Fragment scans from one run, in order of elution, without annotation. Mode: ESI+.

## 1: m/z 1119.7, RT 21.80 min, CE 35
{"mz": [740.7, 983.5], "intensity": [999, 669]}

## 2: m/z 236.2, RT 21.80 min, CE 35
{"mz": [166.1, 86.1, 87.2, 151.1], "intensity": [999, 624, 345, 86]}

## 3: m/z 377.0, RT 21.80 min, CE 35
{"mz": [309.1, 308.0], "intensity": [999, 305]}

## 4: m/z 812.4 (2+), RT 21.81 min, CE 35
{"mz": [737.6, 681.1, 736.9, 680.2, 788.8, 1166.6, 789.6, 667.0, 723.7, 1165.6, 794.2, 802.8, 722.9, 738.4], "intensity": [999, 522, 493, 203, 147, 145, 142, 125, 118, 116, 108, 99, 80, 79]}

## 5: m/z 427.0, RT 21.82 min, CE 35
{"mz": [411.0, 411.9, 278.1, 409.0, 279.2, 394.9, 381.2, 385.6], "intensity": [999, 459, 209, 99, 77, 65, 45, 43]}

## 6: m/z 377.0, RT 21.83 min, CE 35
{"mz": [309.0, 308.0, 361.0], "intensity": [999, 312, 44]}

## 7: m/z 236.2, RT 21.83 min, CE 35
{"mz": [166.1, 86.1, 87.1, 151.1], "intensity": [999, 636, 342, 82]}

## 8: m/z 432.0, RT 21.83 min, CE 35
{"mz": [415.1, 416.0, 398.9, 413.1, 400.1, 414.2], "intensity": [999, 526, 483, 385, 357, 283]}

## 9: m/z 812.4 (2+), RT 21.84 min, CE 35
{"mz": [737.6, 736.9, 681.0, 680.2, 788.8, 1166.6, 723.4, 794.2, 1165.6, 789.5, 666.8, 802.7, 738.5, 666.2], "intensity": [999, 551, 544, 235, 183, 173, 112, 102, 98, 97, 94, 87, 85, 69]}

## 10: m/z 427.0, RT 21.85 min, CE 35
{"mz": [411.0, 412.0, 278.1, 394.9, 366.2, 396.2, 408.9, 383.1], "intensity": [999, 306, 142, 64, 63, 62, 52, 48]}

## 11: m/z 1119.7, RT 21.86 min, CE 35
{"mz": [1051.6, 982.7, 1104.8], "intensity": [999, 902, 630]}

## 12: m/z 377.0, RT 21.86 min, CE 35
{"mz": [309.0, 308.0, 361.0], "intensity": [999, 340, 45]}

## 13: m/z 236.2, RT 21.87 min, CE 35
{"mz": [166.1, 86.1, 87.2, 151.1], "intensity": [999, 650, 335, 77]}

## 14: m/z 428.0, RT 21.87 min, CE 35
{"mz": [412.0, 413.1, 410.9, 397.1, 409.7, 185.2, 400.0, 416.2, 386.9, 368.1, 269.0, 381.8, 417.5, 396.0], "intensity": [999, 647, 102, 100, 78, 75, 68, 64, 60, 57, 56, 51, 51, 48]}

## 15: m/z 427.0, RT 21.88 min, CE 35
{"mz": [411.0, 412.1, 278.1, 410.3, 395.0, 381.0, 396.0, 383.0, 385.6], "intensity": [999, 299, 125, 84, 67, 50, 46, 44, 44]}

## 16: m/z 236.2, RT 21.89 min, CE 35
{"mz": [166.1, 86.1, 87.1, 151.2], "intensity": [999, 683, 373, 91]}

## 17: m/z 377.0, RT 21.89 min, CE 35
{"mz": [309.0, 308.0, 361.0], "intensity": [999, 364, 53]}

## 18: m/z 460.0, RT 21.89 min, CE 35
{"mz": [441.9, 429.0, 443.9, 427.1, 412.9], "intensity": [999, 216, 145, 86, 46]}

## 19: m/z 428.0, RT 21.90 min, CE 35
{"mz": [412.0, 413.1, 411.4, 410.0, 382.0, 387.1, 185.1, 278.2, 396.1, 367.9, 397.1, 367.3, 368.8, 414.3], "intensity": [999, 595, 193, 161, 94, 77, 71, 63, 61, 55, 52, 47, 46, 44]}

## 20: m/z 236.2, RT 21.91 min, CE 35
{"mz": [166.2, 86.1, 87.2, 151.1], "intensity": [999, 710, 356, 76]}

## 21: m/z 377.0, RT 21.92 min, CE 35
{"mz": [309.0, 308.0], "intensity": [999, 400]}

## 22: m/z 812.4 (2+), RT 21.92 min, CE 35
{"mz": [737.5, 681.1, 736.8, 680.2, 788.8, 1166.6, 789.5, 666.6, 1165.6, 723.7, 803.0, 794.2, 738.5, 1167.5], "intensity": [999, 428, 315, 219, 134, 130, 123, 118, 109, 88, 84, 74, 72, 65]}

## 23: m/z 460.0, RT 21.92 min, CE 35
{"mz": [441.9, 429.0, 443.9, 427.1, 412.9], "intensity": [999, 233, 173, 86, 54]}

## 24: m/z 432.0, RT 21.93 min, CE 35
{"mz": [415.1, 416.0, 399.1, 400.1, 414.2, 413.1, 385.7, 423.1], "intensity": [999, 867, 604, 567, 530, 328, 49, 47]}

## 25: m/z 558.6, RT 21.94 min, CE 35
{"mz": [471.7, 462.3, 547.2, 543.8, 456.6, 465.6, 472.3, 546.5, 503.2, 503.8, 509.2, 497.9, 463.0, 497.0], "intensity": [999, 828, 181, 164, 124, 110, 104, 90, 84, 69, 67, 62, 53, 48]}

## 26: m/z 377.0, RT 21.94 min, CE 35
{"mz": [309.0, 308.0], "intensity": [999, 337]}

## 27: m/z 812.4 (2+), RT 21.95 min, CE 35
{"mz": [737.2, 681.1, 680.4, 738.1, 789.0, 1166.6, 794.2, 723.7, 1165.5, 667.0, 802.7, 1223.6, 722.9, 1066.5], "intensity": [999, 255, 234, 225, 222, 122, 101, 95, 90, 83, 79, 61, 56, 51]}

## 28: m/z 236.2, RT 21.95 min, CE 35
{"mz": [166.2, 86.1, 87.1, 151.1], "intensity": [999, 752, 416, 89]}

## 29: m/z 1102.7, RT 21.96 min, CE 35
{"mz": [666.4, 665.3, 1084.7, 647.3, 648.3, 1044.7, 486.3, 485.3, 1084.1, 892.4, 1044.0, 339.2, 893.3, 608.5], "intensity": [999, 699, 281, 267, 208, 194, 139, 137, 125, 110, 104, 92, 86, 80]}

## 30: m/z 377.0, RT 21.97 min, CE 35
{"mz": [309.0, 308.0], "intensity": [999, 322]}

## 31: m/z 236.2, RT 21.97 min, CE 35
{"mz": [166.1, 86.1, 87.1, 151.1], "intensity": [999, 738, 426, 85]}

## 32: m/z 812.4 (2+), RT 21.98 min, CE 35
{"mz": [737.4, 681.0, 736.8, 680.3, 789.1, 738.0, 1166.6, 723.4, 1165.6, 667.0, 794.6, 802.7, 1223.6, 728.5], "intensity": [999, 503, 400, 316, 296, 290, 185, 170, 122, 112, 108, 98, 89, 78]}

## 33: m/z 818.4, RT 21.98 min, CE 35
{"mz": [736.4, 786.4, 680.1, 787.1, 777.9, 744.4, 801.1, 666.1, 737.1, 722.6, 778.6, 796.1, 809.6, 642.4], "intensity": [999, 935, 919, 816, 683, 459, 393, 366, 360, 303, 278, 160, 112, 97]}

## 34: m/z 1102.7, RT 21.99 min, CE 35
{"mz": [666.3, 665.2, 1084.6, 1044.5, 486.2, 647.2, 648.2, 485.2, 989.5, 892.6, 608.3, 891.8, 391.2, 504.1], "intensity": [999, 657, 325, 271, 226, 197, 189, 166, 102, 89, 87, 73, 55, 53]}

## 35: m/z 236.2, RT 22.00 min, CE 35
{"mz": [166.1, 86.1, 87.2, 151.2], "intensity": [999, 697, 381, 107]}

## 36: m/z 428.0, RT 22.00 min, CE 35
{"mz": [412.0, 413.1, 397.1, 411.0, 409.7, 396.1, 418.9], "intensity": [999, 400, 107, 89, 71, 67, 66]}

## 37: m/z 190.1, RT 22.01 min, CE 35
{"mz": [174.9, 169.0, 177.6, 149.2, 172.1, 145.0, 161.3, 181.2, 169.6, 162.1, 165.0, 180.5, 188.1, 134.1], "intensity": [999, 989, 629, 304, 230, 177, 153, 116, 108, 106, 98, 85, 79, 70]}

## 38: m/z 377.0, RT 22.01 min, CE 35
{"mz": [309.0, 308.0], "intensity": [999, 328]}

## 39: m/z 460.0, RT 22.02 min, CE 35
{"mz": [441.9, 429.0, 443.9, 427.1, 412.9], "intensity": [999, 236, 180, 91, 46]}

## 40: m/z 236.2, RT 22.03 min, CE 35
{"mz": [166.1, 86.1, 87.1, 151.2, 221.2], "intensity": [999, 594, 347, 62, 40]}

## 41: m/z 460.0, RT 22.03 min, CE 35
{"mz": [441.9, 429.0, 443.9, 427.1, 413.0], "intensity": [999, 212, 148, 92, 46]}

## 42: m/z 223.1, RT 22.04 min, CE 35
{"mz": [207.0, 209.0], "intensity": [999, 75]}

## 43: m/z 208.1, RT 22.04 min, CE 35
{"mz": [192.1, 194.1, 191.1, 138.2, 193.0, 152.0, 190.3, 151.1], "intensity": [999, 200, 100, 93, 65, 54, 50, 47]}

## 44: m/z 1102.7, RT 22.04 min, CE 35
{"mz": [666.2, 665.3, 1084.6, 648.4, 1044.4, 485.4, 486.2, 647.3, 608.5, 607.3, 971.4, 487.2, 893.5, 892.4], "intensity": [999, 735, 442, 335, 269, 165, 159, 156, 123, 105, 85, 60, 57, 57]}

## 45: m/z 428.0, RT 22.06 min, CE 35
{"mz": [411.9, 413.0, 409.9, 411.0, 278.1, 381.6, 368.3, 396.0, 386.4], "intensity": [999, 453, 173, 79, 76, 63, 57, 51, 47]}

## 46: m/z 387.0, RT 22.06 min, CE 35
{"mz": [371.9, 354.0, 351.0, 368.9, 371.0, 353.0, 356.0, 350.0, 367.9, 355.1, 339.0, 340.0, 370.1, 338.0], "intensity": [999, 739, 695, 590, 586, 370, 368, 364, 338, 272, 181, 121, 67, 66]}

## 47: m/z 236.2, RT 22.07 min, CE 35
{"mz": [166.1, 86.1, 87.2, 151.1], "intensity": [999, 675, 407, 103]}

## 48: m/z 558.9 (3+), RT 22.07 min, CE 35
{"mz": [471.7, 462.4, 543.9, 546.6, 503.4, 472.4, 465.6, 456.4, 509.2, 547.4, 707.0, 497.9, 583.5], "intensity": [999, 921, 181, 172, 152, 140, 125, 107, 93, 86, 67, 50, 47]}

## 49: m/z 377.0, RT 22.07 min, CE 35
{"mz": [309.0, 308.0], "intensity": [999, 388]}

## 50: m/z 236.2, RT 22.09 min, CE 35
{"mz": [166.2, 86.1, 87.1, 151.1], "intensity": [999, 670, 369, 72]}

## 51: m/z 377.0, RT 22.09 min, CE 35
{"mz": [309.0, 308.0], "intensity": [999, 308]}

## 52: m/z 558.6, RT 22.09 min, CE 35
{"mz": [471.6, 462.3, 547.0, 503.3, 465.8, 543.9, 456.4, 509.5, 472.3, 537.4, 497.0], "intensity": [999, 892, 184, 176, 144, 123, 97, 94, 83, 50, 48]}

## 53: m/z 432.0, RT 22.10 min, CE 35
{"mz": [415.0, 399.0, 413.1, 415.9, 414.2, 400.1], "intensity": [999, 507, 422, 364, 308, 242]}

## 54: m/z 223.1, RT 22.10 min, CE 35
{"mz": [207.1, 209.1], "intensity": [999, 72]}

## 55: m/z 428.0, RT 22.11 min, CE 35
{"mz": [412.0, 413.0, 411.4, 410.1, 397.0, 395.9, 418.9, 278.2, 367.8, 383.4, 269.0, 409.3], "intensity": [999, 449, 108, 102, 95, 69, 65, 63, 54, 50, 46, 45]}

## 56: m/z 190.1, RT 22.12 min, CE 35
{"mz": [169.1, 174.9, 178.0, 180.5, 149.0, 181.3, 172.1, 165.0, 134.1, 145.1, 146.0, 177.2, 160.1, 189.8], "intensity": [999, 543, 319, 220, 214, 147, 145, 130, 88, 80, 74, 70, 68, 65]}

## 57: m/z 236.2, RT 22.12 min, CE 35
{"mz": [166.1, 86.1, 87.2, 151.2], "intensity": [999, 658, 363, 78]}

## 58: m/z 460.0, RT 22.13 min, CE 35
{"mz": [441.9, 429.0, 444.0, 427.0, 413.0], "intensity": [999, 240, 128, 88, 53]}

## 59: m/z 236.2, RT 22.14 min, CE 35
{"mz": [166.1, 86.1, 87.1, 151.1, 221.1], "intensity": [999, 705, 385, 104, 48]}

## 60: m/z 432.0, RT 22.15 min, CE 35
{"mz": [415.0, 416.0, 399.1, 413.1, 400.2, 414.2, 422.8], "intensity": [999, 696, 668, 532, 495, 452, 91]}

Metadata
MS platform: LTQ-FT (Thermo Fisher Scientific)
Sample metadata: blank injection
Title: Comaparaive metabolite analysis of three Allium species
